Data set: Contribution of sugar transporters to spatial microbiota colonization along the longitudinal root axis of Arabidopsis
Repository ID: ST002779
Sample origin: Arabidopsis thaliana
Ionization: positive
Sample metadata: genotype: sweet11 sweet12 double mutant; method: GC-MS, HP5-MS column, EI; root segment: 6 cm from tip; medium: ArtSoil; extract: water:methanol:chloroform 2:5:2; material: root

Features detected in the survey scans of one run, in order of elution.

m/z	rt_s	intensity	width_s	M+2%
297.1	1392	7.0e3	2	-
232.1	1393	5.1e3	2	-
233.1	1393	1.7e3	2	-
231.0	1393	1.5e3	2	-
120.0	1399	2.5e3	2	-
123.0	1399	2.3e3	4	-
95.1	1399	5.4e3	3	-
121.1	1399	4.9e3	3	-
130.0	1399	3.2e3	3	-
143.0	1399	3.2e3	3	-
160.1	1399	2.8e3	2	-
146.0	1399	2.1e3	3	-
158.0	1399	1.6e3	5	-
122.0	1399	1.5e3	2	-
106.0	1399	1.4e3	4	-
382.4	1399	1.0e4	2	10
367.3	1399	5.0e3	2	-
472.4	1399	4.9e3	2	11
105.0	1399	3.9e3	3	-
109.1	1399	3.8e3	3	-
107.0	1399	3.7e3	3	-
161.0	1399	3.4e3	3	-
93.0	1399	2.8e3	3	-
201.0	1399	1.9e3	3	-
175.0	1399	1.8e3	3	-
137.0	1399	1.8e3	4	-
229.1	1399	1.4e3	3	-
145.1	1400	5.2e3	2	-
159.0	1400	4.5e3	3	-
342.2	1400	3.6e3	3	-
261.2	1400	2.7e3	2	-
213.1	1400	2.3e3	2	-
173.1	1400	2.1e3	3	-
215.1	1400	1.9e3	3	-
457.3	1400	1.7e3	2	-
171.0	1400	1.5e3	2	-
231.0	1400	1.4e3	4	-
203.1	1400	2.2e3	4	-
230.0	1400	1.4e3	3	-
257.1	1400	6.0e3	2	-
259.1	1400	2.4e3	2	-
169.0	1400	2.4e3	3	-
233.1	1400	2.3e3	3	-
258.1	1400	4.7e3	2	-
361.1	1400	2.9e3	2	-
232.1	1400	4.5e3	3	-
243.1	1400	2.3e3	3	-
271.0	1401	1.7e3	3	-
362.1	1401	1.5e3	3	-
106.0	1411	1.9e3	3	-
108.0	1411	1.6e3	3	-
98.0	1411	1.4e3	4	-
145.1	1411	8.9e3	2	-
95.0	1411	7.4e3	3	-
105.0	1411	7.0e3	2	-
139.1	1411	5.7e3	2	-
67.0	1411	4.9e3	3	-
117.0	1411	4.4e3	5	-
157.0	1411	4.0e3	2	-
123.1	1411	3.5e3	3	-
239.1	1411	2.7e3	5	-
160.1	1411	2.6e3	2	-
169.0	1411	2.3e3	3	-
137.0	1411	2.3e3	4	-
132.0	1411	2.2e3	3	-
94.0	1411	1.9e3	3	-
229.1	1411	1.9e3	3	-
92.0	1411	1.6e3	3	-
122.0	1411	1.6e3	2	-
240.1	1411	1.5e3	3	-
296.2	1411	1.4e3	2	-
231.0	1411	1.4e3	4	-
200.1	1411	1.3e3	2	-
162.0	1411	1.3e3	2	-
119.0	1411	8.5e3	2	-
355.2	1411	7.3e3	3	-
131.0	1411	7.3e3	3	-
213.1	1411	6.4e3	2	-
93.0	1411	5.5e3	2	-
109.1	1411	5.3e3	2	-
161.1	1411	5.3e3	2	-
351.3	1411	5.2e3	2	-
143.1	1411	5.1e3	2	-
254.0	1411	4.9e3	6	-
173.1	1411	4.4e3	2	-
271.2	1411	3.4e3	2	-
120.0	1411	3.3e3	2	-
211.1	1411	3.0e3	3	-
171.1	1411	3.0e3	2	-
185.1	1411	2.8e3	2	-
146.1	1411	2.7e3	3	-
227.1	1411	2.6e3	2	-
241.1	1411	2.5e3	2	-
344.1	1411	2.4e3	2	-
352.3	1411	2.4e3	2	-
228.1	1411	2.4e3	2	-
201.1	1411	2.3e3	2	-
82.0	1411	2.3e3	5	-
187.1	1411	2.2e3	3	-
353.2	1411	1.8e3	2	-
110.0	1411	1.6e3	3	-
345.1	1411	1.6e3	3	-
196.0	1411	1.5e3	3	-
118.0	1411	1.4e3	3	-
273.1	1411	1.3e3	2	-
159.1	1411	8.9e3	2	-
97.1	1411	7.6e3	3	-
107.1	1411	6.6e3	2	-
379.3	1411	5.9e3	2	10
121.0	1411	5.2e3	2	-
71.1	1411	4.4e3	3	-
215.1	1411	4.3e3	2	-
354.3	1411	3.6e3	2	-
189.0	1411	3.1e3	3	-
199.1	1411	3.0e3	2	-
372.2	1411	2.8e3	2	-
158.1	1411	2.7e3	3	-
469.4	1411	2.6e3	2	18
155.0	1411	2.6e3	3	-
243.1	1411	2.2e3	3	-
175.1	1411	2.2e3	3	-
214.1	1411	1.7e3	2	-
225.0	1411	1.6e3	3	-
183.0	1411	1.5e3	3	-
216.1	1411	1.5e3	2	-
128.0	1411	1.3e3	3	-
91.0	1411	5.6e3	3	-
130.1	1411	4.0e3	3	-
101.0	1411	1.6e3	7	-
141.0	1411	1.5e3	5	-
295.1	1412	1.9e3	2	-
144.0	1412	1.8e3	2	-
315.0	1417	2.4e3	11	-
206.0	1418	1.3e3	2	-
229.0	1420	1.8e3	3	-
272.0	1420	1.6e3	2	-
103.0	1420	6.8e3	3	-
169.0	1420	6.5e3	3	17
204.1	1420	5.0e3	9	-
230.1	1420	1.5e3	3	-
232.1	1420	8.8e3	2	-
129.0	1420	8.2e3	3	-
305.1	1420	3.4e3	3	-
320.1	1420	3.3e3	2	-
233.0	1420	2.6e3	3	-
262.0	1420	2.5e3	2	-
157.0	1420	2.5e3	3	-
306.1	1420	2.5e3	2	-
346.1	1420	2.4e3	6	-
203.0	1420	2.0e3	3	-
334.0	1420	1.7e3	2	-
103.9	1420	1.4e3	9	-
216.0	1420	1.4e3	2	-
220.0	1420	1.3e3	3	-
460.2	1420	1.3e3	2	-
218.1	1421	9.4e3	3	-
271.1	1421	5.9e3	2	-
243.1	1421	5.6e3	2	-
205.0	1421	3.9e3	4	-
219.0	1421	3.8e3	3	-
319.1	1421	2.8e3	2	-
231.0	1421	2.6e3	3	-
245.1	1421	2.2e3	2	-
333.0	1421	1.8e3	3	-
244.0	1421	1.9e3	2	-
304.0	1421	1.5e3	2	-
206.1	1421	1.9e3	4	-
429.1	1422	1.0e4	3	-
295.1	1422	6.0e3	2	26
430.1	1422	4.8e3	3	-
431.1	1422	3.4e3	3	17
415.0	1422	2.2e3	3	-
503.2	1422	3.8e3	3	-
401.0	1422	1.8e3	3	-
505.1	1422	1.6e3	3	24
279.0	1422	1.3e3	2	-
369.1	1422	2.8e3	3	-
482.4	1434	2.1e3	2	-
80.0	1435	2.5e3	3	-
329.2	1435	7.8e3	2	-
248.9	1435	2.4e3	232	-
104.0	1435	2.3e3	3	-
70.0	1435	2.2e3	3	-
60.9	1435	2.1e3	3	-
222.1	1435	1.6e3	4	-
146.1	1435	1.0e4	2	-
215.2	1435	9.8e3	2	-
189.1	1435	9.7e3	2	-
117.1	1435	9.4e3	3	-
155.1	1435	9.3e3	2	-
157.1	1435	9.2e3	2	-
134.0	1435	8.3e3	2	-
199.1	1435	7.4e3	2	-
171.1	1435	6.8e3	2	-
158.1	1435	6.3e3	2	-
108.1	1435	6.2e3	2	-
122.1	1435	6.1e3	2	-
214.1	1435	6.0e3	2	-
354.3	1435	5.5e3	2	-
245.2	1435	5.5e3	2	-
